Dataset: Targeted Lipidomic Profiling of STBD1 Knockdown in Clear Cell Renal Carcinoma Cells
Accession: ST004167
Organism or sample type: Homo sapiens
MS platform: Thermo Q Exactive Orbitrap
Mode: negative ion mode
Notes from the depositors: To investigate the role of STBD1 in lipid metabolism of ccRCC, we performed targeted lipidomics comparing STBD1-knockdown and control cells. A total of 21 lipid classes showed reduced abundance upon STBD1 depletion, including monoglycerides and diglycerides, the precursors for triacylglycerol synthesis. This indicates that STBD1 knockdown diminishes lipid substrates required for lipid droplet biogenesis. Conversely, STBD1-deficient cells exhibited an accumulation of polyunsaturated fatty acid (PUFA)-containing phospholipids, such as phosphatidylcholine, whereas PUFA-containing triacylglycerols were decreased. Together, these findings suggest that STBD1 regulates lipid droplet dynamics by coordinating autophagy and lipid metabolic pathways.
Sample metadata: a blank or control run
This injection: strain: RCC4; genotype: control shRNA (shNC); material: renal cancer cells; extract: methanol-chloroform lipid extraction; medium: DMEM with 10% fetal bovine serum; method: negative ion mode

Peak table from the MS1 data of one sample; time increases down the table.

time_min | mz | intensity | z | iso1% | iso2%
10.18 | 890.5265 | 3.6e4 | 1 | 43 | -
10.18 | 704.5606 | 3.0e4 | - | - | -
10.18 | 442.8941 | 2.9e4 | - | - | -
10.18 | 588.8981 | 2.6e4 | - | - | -
10.18 | 950.5666 | 2.5e4 | - | - | -
10.18 | 962.5271 | 2.2e4 | - | - | -
10.18 | 949.5543 | 1.8e4 | - | - | -
10.18 | 610.5420 | 1.7e4 | - | - | -
10.18 | 209.0818 | 1.6e4 | - | - | -
10.18 | 457.3174 | 1.5e4 | - | - | -
10.21 | 968.5429 | 6.3e4 | 1 | 61 | 40
10.21 | 1048.5084 | 3.8e4 | 1 | 77 | -
10.21 | 958.5164 | 3.1e4 | - | - | -
10.21 | 210.9492 | 2.8e4 | - | - | -
10.21 | 970.4927 | 2.6e4 | - | - | -
10.21 | 1022.4960 | 1.5e4 | - | - | -
10.21 | 1104.5166 | 1.4e4 | - | - | -
10.23 | 730.5738 | 5.7e4 | 1 | 59 | -
10.23 | 1331.8170 | 3.9e4 | - | - | -
10.23 | 902.5074 | 2.5e4 | - | - | -
10.23 | 226.9659 | 2.2e4 | - | - | -
10.23 | 1042.4891 | 2.1e4 | - | - | -
10.23 | 904.5719 | 1.9e4 | - | - | -
10.23 | 972.5618 | 1.8e4 | - | - | -
10.23 | 294.9530 | 1.7e4 | - | - | -
10.23 | 502.1381 | 1.7e4 | - | - | -
10.23 | 878.5539 | 1.3e4 | - | - | -
10.26 | 780.5683 | 1.2e5 | 1 | 54 | 41
10.26 | 753.5641 | 7.7e4 | - | - | -
10.26 | 792.5528 | 7.4e4 | 1 | 54 | -
10.26 | 1176.7626 | 7.2e4 | - | - | -
10.26 | 1062.5469 | 6.7e4 | 1 | 58 | -
10.26 | 916.5425 | 6.5e4 | 1 | 54 | 49
10.26 | 984.5304 | 4.5e4 | 1 | 68 | 64
10.26 | 870.5637 | 3.7e4 | 1 | 37 | -
10.26 | 988.5424 | 3.5e4 | - | - | -
10.26 | 1130.5336 | 3.0e4 | - | - | -
10.26 | 1117.4986 | 2.2e4 | - | - | -
10.26 | 1053.5209 | 2.2e4 | - | - | -
10.26 | 1116.4960 | 2.0e4 | - | - | -
10.26 | 249.1508 | 1.5e4 | - | - | -
10.29 | 994.5588 | 1.3e5 | 1 | 50 | 14
10.29 | 1237.8149 | 9.6e4 | 1 | 72 | -
10.29 | 848.5555 | 8.8e4 | 1 | 58 | 40
10.29 | 952.5866 | 4.3e4 | - | - | -
10.29 | 920.5556 | 3.0e4 | - | - | -
10.29 | 1020.5742 | 3.0e4 | - | - | -
10.29 | 1056.5291 | 2.4e4 | - | - | -
10.29 | 790.6724 | 2.2e4 | - | - | -
10.29 | 241.9461 | 2.0e4 | - | - | -
10.29 | 1120.5046 | 2.0e4 | - | - | -
10.29 | 203.9406 | 1.8e4 | - | - | -
10.32 | 884.5999 | 1.1e5 | 1 | 48 | -
10.32 | 801.5736 | 8.9e4 | - | - | -
10.32 | 904.5306 | 6.6e4 | - | - | -
10.32 | 742.5016 | 4.8e4 | 1 | 38 | -
10.32 | 908.6000 | 4.2e4 | 1 | 64 | -
10.32 | 215.8681 | 3.7e4 | - | - | -
10.32 | 285.9088 | 2.4e4 | - | - | -
10.32 | 231.9173 | 2.3e4 | - | - | -
10.32 | 756.5901 | 1.7e4 | - | - | -
10.32 | 368.2678 | 1.5e4 | - | - | -
10.34 | 301.1661 | 6.3e4 | - | - | -
10.34 | 820.4839 | 4.1e4 | - | - | -
10.34 | 826.5135 | 3.1e4 | 1 | 61 | -
10.34 | 962.4502 | 3.1e4 | 1 | 86 | -
10.34 | 241.1807 | 3.0e4 | - | - | -
10.34 | 870.6237 | 2.8e4 | - | - | -
10.34 | 229.1806 | 2.5e4 | - | - | -
10.34 | 248.7616 | 2.3e4 | - | - | -
10.34 | 309.2076 | 2.2e4 | - | - | -
10.34 | 1514.1149 | 2.2e4 | - | - | -
10.34 | 207.8363 | 1.9e4 | - | - | -
10.34 | 768.5916 | 1.8e4 | - | - | -
10.37 | 972.4768 | 1.0e5 | 1 | 50 | -
10.37 | 826.4753 | 9.9e4 | 1 | 48 | 33
10.37 | 785.5075 | 8.0e4 | 1 | 52 | -
10.37 | 1452.0800 | 7.4e4 | 1 | 97 | -
10.37 | 1453.8998 | 7.4e4 | - | - | -
10.37 | 830.4880 | 7.2e4 | 1 | 55 | -
10.37 | 898.4750 | 6.9e4 | 1 | 37 | -
10.37 | 866.5148 | 6.6e4 | - | - | -
10.37 | 894.4619 | 6.5e4 | 1 | 76 | -
10.37 | 966.4612 | 5.7e4 | 1 | 41 | -
10.37 | 882.4959 | 4.0e4 | 1 | 67 | -
10.37 | 800.4550 | 3.9e4 | - | - | -
10.37 | 944.4760 | 3.7e4 | - | - | -
10.37 | 1446.1280 | 3.4e4 | 1 | 101 | -
10.37 | 326.2210 | 3.4e4 | - | - | -
10.37 | 325.8624 | 3.4e4 | - | - | -
10.37 | 421.2272 | 3.1e4 | - | - | -
10.37 | 751.6569 | 3.0e4 | - | - | -
10.37 | 906.5129 | 2.8e4 | - | - | -
10.37 | 257.8193 | 2.7e4 | - | - | -
10.37 | 491.3596 | 2.6e4 | - | - | -
10.37 | 959.4440 | 2.6e4 | - | - | -
10.37 | 1496.1404 | 2.1e4 | - | - | -
10.37 | 299.9607 | 2.0e4 | - | - | -
10.37 | 950.4833 | 1.9e4 | - | - | -
10.37 | 842.5692 | 1.7e4 | - | - | -
10.37 | 237.1083 | 1.5e4 | - | - | -
10.40 | 808.5036 | 1.1e5 | 1 | 45 | 39
10.40 | 835.5232 | 9.0e4 | - | - | -
10.40 | 876.4902 | 7.5e4 | 1 | 46 | -
10.40 | 1022.4947 | 7.1e4 | 1 | 72 | -
10.40 | 229.8740 | 6.7e4 | - | - | -
10.40 | 824.5438 | 6.0e4 | 1 | 52 | -
10.40 | 1475.0666 | 4.7e4 | - | - | -
10.40 | 1040.4664 | 4.1e4 | 1 | 89 | -
10.40 | 880.5024 | 4.1e4 | - | - | -
10.40 | 853.4933 | 3.4e4 | - | - | -
10.40 | 1478.0925 | 3.4e4 | - | - | -
10.40 | 892.5300 | 3.0e4 | - | - | -
10.40 | 827.5896 | 2.9e4 | - | - | -
10.40 | 1034.4498 | 2.9e4 | - | - | -
10.40 | 259.3491 | 2.9e4 | - | - | -
10.40 | 220.1465 | 2.8e4 | - | - | -
10.40 | 239.2093 | 2.8e4 | - | - | -
10.40 | 814.5110 | 2.5e4 | - | - | -
10.40 | 378.1535 | 2.5e4 | - | - | -
10.40 | 868.6348 | 2.0e4 | - | - | -
10.40 | 714.5428 | 1.5e4 | - | - | -
10.40 | 257.1395 | 1.4e4 | - | - | -
10.42 | 962.6784 | 9.9e4 | - | - | -
10.42 | 980.5231 | 8.4e4 | 1 | 58 | -
10.42 | 930.5072 | 6.9e4 | 1 | 53 | -
10.42 | 834.5198 | 6.6e4 | - | - | -
10.42 | 948.4902 | 5.0e4 | - | - | -
10.42 | 861.5387 | 3.7e4 | - | - | -
10.42 | 279.8567 | 3.6e4 | - | - | -
10.42 | 283.1704 | 3.6e4 | - | - | -
10.42 | 902.5014 | 3.5e4 | 1 | 66 | -
10.42 | 921.4797 | 3.4e4 | - | - | -
10.42 | 225.1130 | 3.2e4 | - | - | -
10.42 | 1090.4808 | 3.1e4 | 1 | 58 | -
10.42 | 998.4949 | 2.8e4 | - | - | -
10.42 | 920.4725 | 2.8e4 | - | - | -
10.42 | 971.4961 | 2.7e4 | - | - | -
10.42 | 228.1603 | 2.5e4 | - | - | -
10.42 | 315.8335 | 2.5e4 | - | - | -
10.42 | 744.5169 | 2.5e4 | - | - | -
10.42 | 377.2729 | 2.2e4 | - | - | -
10.42 | 307.8517 | 2.0e4 | - | - | -
10.42 | 1108.4569 | 1.6e4 | - | - | -
10.42 | 207.0660 | 1.6e4 | - | - | -
10.42 | 213.0150 | 1.6e4 | - | - | -
10.42 | 1066.4808 | 1.5e4 | - | - | -
10.45 | 862.5193 | 1.2e5 | 1 | 49 | 40
10.45 | 629.4812 | 1.0e5 | - | - | -
10.45 | 1249.8146 | 6.3e4 | - | - | -
10.45 | 221.8421 | 5.6e4 | - | - | -
10.45 | 784.5018 | 4.7e4 | - | - | -
10.45 | 243.9529 | 2.8e4 | - | - | -
10.45 | 269.1760 | 2.6e4 | - | - | -
10.45 | 471.3329 | 2.0e4 | - | - | -
10.45 | 457.3175 | 1.9e4 | - | - | -
10.45 | 214.1446 | 1.7e4 | - | - | -
10.50 | 934.6556 | 5.5e4 | 1 | 56 | -
10.50 | 275.8797 | 2.8e4 | - | - | -
10.50 | 976.6263 | 2.5e4 | 1 | 62 | -
10.50 | 269.1551 | 2.3e4 | - | - | -
10.50 | 510.8817 | 1.7e4 | - | - | -
10.50 | 879.5151 | 1.7e4 | - | - | -
10.53 | 838.5187 | 1.2e5 | 1 | 53 | 16
10.53 | 803.6296 | 1.0e5 | 1 | 68 | -
10.53 | 906.5055 | 6.1e4 | 1 | 69 | -
10.53 | 974.4957 | 3.3e4 | - | - | -
10.53 | 231.8709 | 2.6e4 | - | - | -
10.53 | 1110.4726 | 1.4e4 | - | - | -
10.53 | 325.2023 | 1.1e4 | - | - | -
10.56 | 1014.7100 | 9.5e4 | 1 | 65 | -
10.56 | 1010.5532 | 7.3e4 | 1 | 52 | -
10.56 | 655.4968 | 6.2e4 | - | - | -
10.56 | 796.5643 | 5.2e4 | 1 | 61 | 51
10.56 | 864.5405 | 4.6e4 | 1 | 58 | -
10.56 | 956.5222 | 4.2e4 | - | - | -
10.56 | 760.5053 | 3.9e4 | - | - | -
10.56 | 1078.5416 | 3.4e4 | - | - | -
10.59 | 888.5354 | 8.2e4 | 1 | 60 | -
10.59 | 345.1919 | 2.3e4 | - | - | -
10.59 | 239.1649 | 1.8e4 | - | - | -
10.59 | 241.1081 | 1.7e4 | - | - | -
10.59 | 200.9396 | 1.7e4 | - | - | -
10.61 | 914.5505 | 5.7e4 | - | - | -
10.61 | 982.5344 | 3.2e4 | - | - | -
10.61 | 285.9088 | 3.0e4 | - | - | -
10.61 | 1052.5496 | 2.9e4 | - | - | -
10.61 | 871.6214 | 2.9e4 | - | - | -
10.61 | 1082.5605 | 2.7e4 | - | - | -
10.61 | 946.4956 | 1.3e4 | - | - | -
10.64 | 962.5654 | 9.7e4 | 1 | 44 | -
10.64 | 256.9551 | 8.7e4 | - | - | -
10.64 | 802.5977 | 4.8e4 | - | - | -
10.64 | 984.5625 | 4.7e4 | 1 | 95 | 63
10.64 | 862.5571 | 4.6e4 | 1 | 56 | -
10.64 | 225.8970 | 4.0e4 | - | - | -
10.64 | 1756.1881 | 4.0e4 | 1 | 113 | -
10.64 | 1014.5740 | 3.8e4 | 1 | 78 | -
10.64 | 1159.5105 | 3.3e4 | - | - | -
10.64 | 1646.2292 | 3.3e4 | 1 | 115 | -
